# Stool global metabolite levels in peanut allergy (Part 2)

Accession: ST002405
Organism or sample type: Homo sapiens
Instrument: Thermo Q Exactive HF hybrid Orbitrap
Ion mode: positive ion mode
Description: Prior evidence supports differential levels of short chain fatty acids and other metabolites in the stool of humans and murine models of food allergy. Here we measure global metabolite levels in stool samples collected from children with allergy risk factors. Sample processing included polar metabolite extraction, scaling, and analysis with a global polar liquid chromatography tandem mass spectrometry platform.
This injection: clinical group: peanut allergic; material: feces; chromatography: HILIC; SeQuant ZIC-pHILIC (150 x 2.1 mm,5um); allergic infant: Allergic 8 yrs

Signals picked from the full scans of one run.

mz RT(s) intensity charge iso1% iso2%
277.1406 592 2.7e5 - - -
172.0718 592 2.4e5 - - -
164.0919 592 2.4e5 - - -
232.0612 592 2.3e5 - - -
251.1379 593 6.5e5 1 29 -
206.1033 593 6.0e5 - - -
191.0737 593 5.3e5 - - -
202.1181 593 4.3e5 - - -
260.1119 593 4.2e5 - - -
248.1139 593 4.2e5 - - -
143.0818 593 4.1e5 - - -
139.0182 593 4.0e5 - - -
252.1239 593 3.8e5 - - -
341.1721 593 3.7e5 - - -
179.0372 593 3.5e5 - - -
277.1377 593 2.7e5 - - -
164.0922 593 2.6e5 - - -
313.1454 593 1.8e5 - - -
163.1329 595 3.5e5 - - -
343.1845 595 3.1e5 - - -
86.3550 595 1.7e5 - - -
238.1068 595 1.6e5 - - -
322.1481 597 5.4e5 - - -
146.0537 597 4.8e5 - - -
248.1118 597 4.6e5 - - -
160.1608 597 4.0e5 - - -
299.1611 597 3.6e5 - - -
213.1345 597 3.6e5 - - -
107.8737 597 2.8e5 - - -
96.2203 597 2.5e5 - - -
159.7996 597 2.4e5 - - -
160.2799 597 2.4e5 - - -
121.7792 597 1.6e5 - - -
70.6921 597 1.5e5 - - -
213.0868 597 1.4e5 - - -
77.7898 597 1.2e5 - - -
211.0821 598 6.7e5 - - -
160.5783 598 5.6e5 - - -
145.6990 598 5.1e5 - - -
146.5385 598 4.7e5 - - -
146.0985 598 4.5e5 - - -
225.1234 598 4.1e5 - - -
201.0874 598 3.5e5 - - -
234.0979 598 3.4e5 - - -
81.0535 598 3.1e5 - - -
202.1188 598 1.8e5 - - -
147.0886 598 1.7e5 - - -
299.1717 598 1.5e5 - - -
277.0841 598 1.4e5 - - -
77.8124 598 1.4e5 - - -
77.9383 598 1.3e5 - - -
77.9407 598 1.3e5 - - -
284.1709 598 1.2e5 - - -
160.6144 600 6.9e5 - - -
159.6544 600 6.8e5 3 49 -
159.6903 600 6.5e5 - - -
160.1021 600 6.2e5 - - -
160.1628 600 4.1e5 - - -
204.0978 600 3.7e5 - - -
160.2120 600 3.3e5 - - -
160.0879 600 3.3e5 - - -
275.1584 600 3.2e5 - - -
160.2779 600 3.1e5 - - -
145.7314 600 3.0e5 - - -
160.0543 600 3.0e5 - - -
86.3593 600 2.5e5 - - -
146.5053 600 1.9e5 - - -
107.8754 600 1.4e5 - - -
70.6932 600 1.3e5 - - -
206.1023 601 7.4e5 - - -
87.0446 601 5.4e5 - - -
300.3378 601 4.8e5 - - -
341.1688 601 4.6e5 - - -
268.0806 601 4.6e5 - - -
160.0915 601 4.2e5 - - -
146.0546 601 3.8e5 - - -
146.1387 601 3.8e5 - - -
166.0864 601 3.7e5 - - -
160.0083 601 3.5e5 - - -
160.1866 601 3.5e5 - - -
146.1819 601 3.5e5 - - -
239.1377 601 3.3e5 - - -
152.1284 601 2.8e5 - - -
96.2209 601 2.1e5 - - -
160.1852 601 2.0e5 - - -
146.5371 601 2.0e5 - - -
96.2224 601 1.4e5 - - -
77.9396 601 1.2e5 - - -
172.0672 603 6.3e5 - - -
300.1429 603 6.1e5 - - -
191.1105 603 5.4e5 - - -
173.1286 603 4.8e5 - - -
281.1489 603 4.7e5 - - -
283.1279 603 3.9e5 - - -
246.1529 603 3.3e5 - - -
147.0224 603 2.9e5 - - -
275.1612 603 2.7e5 - - -
259.1277 603 1.9e5 - - -
121.7746 603 1.2e5 - - -
77.9373 603 1.2e5 - - -
299.1584 603 1.2e5 - - -
287.1700 604 7.0e5 - - -
174.0765 604 6.9e5 - - -
261.1438 604 5.9e5 - - -
287.1727 604 5.6e5 - - -
236.1845 604 3.7e5 - - -
222.6131 604 3.6e5 - - -
232.1535 604 3.2e5 - - -
359.1918 604 3.1e5 - - -
239.1403 604 3.0e5 - - -
244.0807 604 2.8e5 - - -
286.1394 604 2.7e5 - - -
130.0865 604 2.7e5 - - -
237.1237 604 2.5e5 - - -
355.1871 604 2.5e5 - - -
226.0705 604 2.3e5 - - -
162.1427 604 2.2e5 - - -
362.1586 604 1.9e5 - - -
229.1294 604 1.9e5 - - -
273.1082 604 1.2e5 - - -
363.1547 604 1.2e5 - - -
169.0975 606 5.6e5 - - -
135.1020 606 5.4e5 - - -
300.1454 606 4.6e5 - - -
143.0819 606 4.5e5 - - -
224.0910 606 3.9e5 - - -
149.0269 606 3.5e5 - - -
86.0970 606 3.0e5 - - -
275.1224 606 2.6e5 - - -
341.1724 606 2.6e5 - - -
186.0763 606 2.3e5 - - -
291.1537 606 1.9e5 - - -
256.1284 606 1.9e5 - - -
247.1109 608 6.2e5 - - -
268.0828 608 5.3e5 - - -
261.1459 608 4.6e5 - - -
232.1191 608 4.2e5 - - -
240.0855 608 3.5e5 - - -
283.1300 608 3.3e5 - - -
341.1808 608 2.8e5 - - -
213.1351 608 2.7e5 - - -
194.1022 608 2.7e5 - - -
358.1480 608 2.6e5 - - -
161.1005 608 2.5e5 - - -
292.1379 608 2.5e5 - - -
232.1553 608 2.3e5 - - -
156.0655 608 2.2e5 - - -
230.1024 608 2.1e5 - - -
147.0767 608 2.0e5 - - -
308.1321 608 1.7e5 - - -
219.0976 608 1.6e5 - - -
359.1944 608 1.4e5 - - -
232.1287 608 1.2e5 - - -
244.1170 610 6.1e5 1 19 -
263.1307 610 6.0e5 1 21 -
158.0928 610 3.8e5 - - -
224.0926 610 3.7e5 - - -
139.0183 610 3.4e5 - - -
232.1172 610 2.9e5 - - -
561.2484 610 2.9e5 1 48 -
320.1532 610 2.6e5 - - -
225.1242 610 1.9e5 - - -
306.1564 610 1.8e5 - - -
294.1175 610 1.6e5 - - -
226.1069 610 1.5e5 - - -
164.0669 610 1.3e5 - - -
271.1281 610 1.2e5 - - -
246.1347 611 7.2e5 - - -
244.1191 611 6.9e5 1 17 -
268.1193 611 3.6e5 - - -
272.1230 611 3.5e5 - - -
222.0981 611 2.8e5 - - -
192.1230 611 2.7e5 - - -
274.1410 611 2.6e5 - - -
306.1530 611 2.5e5 - - -
220.0817 611 2.3e5 - - -
141.0662 611 2.0e5 - - -
214.0913 611 1.9e5 - - -
194.1031 611 1.9e5 - - -
101.0604 611 1.7e5 - - -
301.1408 611 1.4e5 - - -
334.1305 611 1.3e5 - - -
299.1251 611 1.2e5 - - -
246.1326 613 7.1e5 - - -
371.1940 613 6.8e5 1 22 -
371.1911 613 6.7e5 1 22 -
268.1166 613 3.5e5 - - -
274.1389 613 3.1e5 - - -
311.1618 613 3.0e5 - - -
561.2419 613 2.6e5 1 54 -
282.1349 613 2.4e5 - - -
223.1029 613 2.3e5 - - -
288.1567 613 1.9e5 - - -
145.0978 613 1.8e5 - - -
341.1543 613 1.7e5 - - -
201.1235 613 1.7e5 - - -
205.0894 613 1.7e5 - - -
130.0502 613 1.6e5 - - -
161.0925 613 1.6e5 - - -
231.1351 613 1.6e5 - - -
